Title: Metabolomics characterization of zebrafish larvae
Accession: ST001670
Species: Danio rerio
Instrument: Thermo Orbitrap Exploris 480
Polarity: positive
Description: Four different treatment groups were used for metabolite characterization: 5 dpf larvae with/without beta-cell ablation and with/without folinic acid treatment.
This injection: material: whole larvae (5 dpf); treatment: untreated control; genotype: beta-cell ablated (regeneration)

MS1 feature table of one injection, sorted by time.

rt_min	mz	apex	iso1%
4.46	219.070	1.6e5	-
4.46	278.068	1.5e5	-
4.47	180.088	4.8e5	11
4.47	750.542	1.5e5	-
4.48	236.065	3.7e5	-
4.48	296.081	1.9e5	-
4.48	210.062	1.5e5	-
4.48	801.553	8.2e4	-
4.49	190.180	6.4e5	12
4.49	334.055	3.9e5	-
4.49	238.084	3.8e5	12
4.49	209.086	1.1e5	-
4.49	328.089	9.0e4	-
4.50	85.076	4.1e5	-
4.50	593.196	9.7e4	-
4.50	112.059	8.7e4	-
4.51	613.173	3.8e5	-
4.51	89.396	1.9e5	-
4.51	690.513	7.8e4	-
4.51	243.162	7.7e4	-
4.52	254.088	5.4e5	-
4.52	193.059	1.3e5	-
4.52	74.025	9.8e4	-
4.52	253.093	8.5e4	-
4.52	252.087	8.1e4	-
4.53	370.100	1.2e5	-
4.55	193.163	2.5e5	-
4.57	174.149	1.0e5	-
4.60	89.396	2.2e5	-
4.60	134.081	2.0e5	-
4.60	236.102	9.1e4	-
4.60	479.346	8.1e4	-
4.60	296.133	7.8e4	-
4.63	116.071	8.8e4	-
4.64	720.527	8.0e4	-
4.65	327.141	3.2e5	-
4.65	225.081	1.0e5	-
4.66	92.286	1.2e5	-
4.66	89.507	1.1e5	-
4.66	153.084	8.3e4	-
